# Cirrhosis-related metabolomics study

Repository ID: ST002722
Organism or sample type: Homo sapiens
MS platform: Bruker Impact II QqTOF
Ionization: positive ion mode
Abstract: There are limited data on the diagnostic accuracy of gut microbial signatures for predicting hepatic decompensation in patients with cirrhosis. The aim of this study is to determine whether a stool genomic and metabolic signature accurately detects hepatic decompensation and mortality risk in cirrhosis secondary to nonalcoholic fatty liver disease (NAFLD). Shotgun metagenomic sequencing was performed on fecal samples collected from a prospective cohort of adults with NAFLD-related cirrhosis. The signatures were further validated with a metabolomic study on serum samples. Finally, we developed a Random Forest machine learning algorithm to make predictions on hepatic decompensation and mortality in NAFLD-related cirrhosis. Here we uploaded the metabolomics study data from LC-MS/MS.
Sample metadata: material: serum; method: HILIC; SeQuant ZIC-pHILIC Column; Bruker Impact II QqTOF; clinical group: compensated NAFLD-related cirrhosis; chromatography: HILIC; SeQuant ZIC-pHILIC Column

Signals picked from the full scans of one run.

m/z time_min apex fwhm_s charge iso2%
476.306 32.38 4.7e2 15 - -
419.314 32.38 4.6e2 19 - -
344.229 32.39 6.9e2 11 - -
432.276 32.39 5.3e2 9 - -
496.340 32.41 7.2e2 23 - -
100.076 32.41 4.1e2 12 - -
115.086 32.42 6.4e2 15 - -
216.122 32.42 6.1e2 5 - -
119.086 32.43 4.0e2 7 - -
110.059 32.46 7.3e2 19 - -
283.226 32.46 7.2e2 10 - -
428.276 32.46 6.2e2 10 - -
682.486 32.46 5.9e2 13 - -
313.273 32.46 3.9e2 4 - -
391.287 32.47 5.3e2 16 - -
664.452 32.47 5.1e2 5 - -
329.210 32.48 9.7e2 99 - -
244.190 32.48 7.0e2 27 - -
376.339 32.48 6.3e2 11 - -
388.253 32.48 6.0e2 4 - -
73.064 32.48 5.5e2 5 - -
296.116 32.48 4.5e2 16 - -
168.073 32.49 4.5e2 8 - -
314.269 32.50 7.3e2 33 - -
411.250 32.50 5.2e2 16 - -
452.275 32.50 5.0e2 16 - -
339.328 32.52 6.4e2 6 - -
137.069 32.52 5.2e2 10 - -
213.146 32.53 4.8e2 18 - -
115.070 32.57 6.6e2 18 - -
628.380 32.57 6.0e2 9 - -
432.278 32.57 5.1e2 11 - -
393.240 32.57 7.9e2 18 - -
435.254 32.57 5.4e2 7 - -
144.981 32.57 5.1e2 5 - -
210.085 32.61 1.1e3 43 - -
115.111 32.61 7.5e2 117 - -
376.342 32.61 5.7e2 16 - -
128.025 32.61 4.3e2 16 - -
171.099 32.62 5.9e2 26 - -
113.070 32.62 4.1e2 10 - -
368.065 32.62 3.8e2 8 - -
240.052 32.65 4.8e2 24 - -
476.306 32.65 4.4e2 7 - -
251.987 32.69 5.9e2 12 - -
210.087 32.69 5.8e2 8 - -
297.242 32.70 9.0e2 43 - -
241.214 32.70 5.6e2 40 - -
91.054 32.73 8.6e2 132 - -
281.247 32.73 5.0e2 21 - -
426.210 32.73 4.8e2 14 - -
97.064 32.73 4.3e2 11 - -
339.345 32.76 6.8e2 13 - -
153.063 32.76 5.5e2 9 - -
89.059 32.76 5.4e2 16 - -
109.101 32.76 5.4e2 10 - -
244.189 32.76 5.3e2 11 - -
419.315 32.76 4.9e2 12 - -
476.282 32.76 4.4e2 7 - -
286.235 32.76 4.3e2 10 - -
628.371 32.77 6.8e2 58 - -
283.226 32.77 5.4e2 9 - -
123.080 32.77 5.1e2 14 - -
128.025 32.81 5.5e2 10 - -
141.089 32.81 4.7e2 9 - -
124.038 32.82 7.2e2 45 - -
325.309 32.84 8.9e2 60 - -
311.257 32.84 8.5e2 19 - -
253.215 32.84 4.3e2 6 - -
128.069 32.85 9.5e2 45 - -
251.184 32.85 6.5e2 26 - -
101.059 32.85 5.8e2 10 - -
229.198 32.85 5.5e2 15 - -
325.272 32.85 4.9e2 5 - -
227.199 32.85 4.7e2 11 - -
371.318 32.85 3.7e2 5 - -
239.147 32.87 7.5e2 36 - -
345.204 32.87 6.8e2 8 - -
159.063 32.88 8.2e2 22 - -
496.339 32.88 5.7e2 10 - -
344.229 32.89 7.3e2 15 - -
119.086 32.89 6.7e2 57 - -
110.059 32.89 5.3e2 20 - -
241.178 32.89 5.1e2 14 - -
663.455 32.92 1.1e3 45 - -
155.105 32.92 6.4e2 26 - -
419.317 32.92 5.2e2 9 - -
211.168 32.92 4.8e2 9 - -
364.045 32.93 6.7e2 30 - -
251.984 32.93 6.7e2 11 - -
199.130 32.93 4.4e2 13 - -
163.130 32.93 4.3e2 7 - -
227.170 32.95 5.7e2 11 - -
181.070 32.95 4.3e2 9 - -
166.095 32.95 3.6e2 7 - -
388.252 32.96 6.9e2 7 - -
272.222 32.96 4.1e2 8 - -
314.268 32.99 5.0e2 7 - -
128.069 33.00 7.3e2 22 - -
435.251 33.00 6.1e2 56 - -
185.115 33.00 4.9e2 13 - -
340.035 33.01 6.0e2 43 - -
135.100 33.05 1.1e3 18 - -
199.095 33.05 5.1e2 10 - -
311.257 33.05 4.6e2 8 - -
283.225 33.06 4.9e2 9 - -
382.083 33.09 5.0e2 11 - -
137.069 33.10 6.7e2 45 - -
339.327 33.10 5.2e2 6 - -
255.194 33.12 8.3e2 82 - -
144.980 33.12 5.0e2 7 - -
298.284 33.12 4.6e2 6 - -
476.302 33.12 4.5e2 6 - -
272.221 33.12 4.1e2 10 - -
347.195 33.13 7.1e2 45 - -
127.074 33.13 4.7e2 6 - -
163.131 33.13 3.8e2 14 - -
345.206 33.15 7.7e2 13 - -
426.212 33.15 5.5e2 10 - -
368.064 33.15 5.4e2 29 - -
313.272 33.15 5.3e2 14 - -
393.238 33.15 5.8e2 8 - -
210.083 33.18 7.1e2 13 - -
168.073 33.20 5.7e2 10 - -
113.070 33.20 5.5e2 10 - -
452.276 33.22 4.5e2 9 - -
153.063 33.23 5.5e2 4 - -
331.226 33.23 5.1e2 9 - -
325.273 33.23 4.1e2 14 - -
269.244 33.27 7.2e2 9 - -
210.086 33.29 8.5e2 35 - -
251.185 33.29 7.6e2 22 - -
682.486 33.29 6.0e2 9 - -
344.226 33.30 8.4e2 66 - -
239.148 33.30 8.1e2 28 - -
240.052 33.30 7.1e2 30 - -
168.067 33.30 5.5e2 13 - -
115.068 33.31 7.9e2 10 - -
339.344 33.31 6.1e2 8 - -
376.341 33.31 6.0e2 19 - -
123.081 33.31 5.2e2 6 - -
241.178 33.33 6.2e2 11 - -
496.344 33.33 5.6e2 6 - -
199.168 33.33 5.5e2 7 - -
109.101 33.33 5.2e2 12 - -
226.073 33.33 4.5e2 9 - -
185.117 33.33 3.5e2 8 - -
128.025 33.34 6.3e2 18 - -
159.064 33.36 5.0e2 9 - -
345.202 33.37 7.8e2 10 - -
126.065 33.37 7.7e2 13 - -
347.194 33.37 6.4e2 6 - -
286.237 33.39 4.5e2 12 - -
211.168 33.39 4.4e2 12 - -
124.039 33.39 4.0e2 4 - -
89.059 33.40 7.8e2 45 - -
283.226 33.40 6.8e2 30 - -
388.252 33.40 6.2e2 15 - -
113.059 33.40 5.8e2 8 - -
153.063 33.40 5.7e2 12 - -
664.458 33.41 7.0e2 61 - -
89.071 33.41 4.1e2 8 - -
229.197 33.44 4.5e2 11 - -
339.341 33.45 9.2e2 10 - -
117.090 33.45 6.1e2 18 - -
73.064 33.45 5.8e2 10 - -
696.927 33.48 7.4e2 49 - -
251.988 33.48 6.2e2 54 - -
452.279 33.48 6.0e2 10 - -
213.146 33.50 5.8e2 21 - -
682.484 33.50 5.0e2 15 - -
115.070 33.53 7.8e2 47 - -
628.375 33.53 7.5e2 24 - -
316.234 33.53 4.7e2 9 - -
166.095 33.53 6.7e2 44 - -
435.251 33.53 6.1e2 56 - -
200.162 33.53 5.3e2 9 - -
339.289 33.53 4.8e2 12 - -
345.208 33.55 5.7e2 14 - -
393.238 33.58 6.1e2 13 - -
134.080 33.59 4.5e2 6 - -
126.066 33.59 4.3e2 9 - -
241.215 33.61 5.4e2 9 - -
253.216 33.61 4.0e2 5 - -
121.965 33.63 5.0e2 8 - -
314.268 33.63 6.3e2 6 - -
132.119 33.63 5.1e2 5 - -
239.146 33.64 5.6e2 13 - -
227.200 33.64 4.4e2 6 - -
153.064 33.65 6.3e2 26 - -
345.204 33.66 6.5e2 13 - -
115.072 33.66 5.9e2 7 - -
155.104 33.66 5.8e2 26 - -
340.035 33.68 6.7e2 37 - -
314.145 33.68 6.6e2 12 - -
368.067 33.68 6.1e2 19 - -
312.203 33.68 4.9e2 10 - -
244.189 33.68 4.6e2 10 - -
113.059 33.72 6.5e2 21 - -
309.226 33.72 5.0e2 20 - -
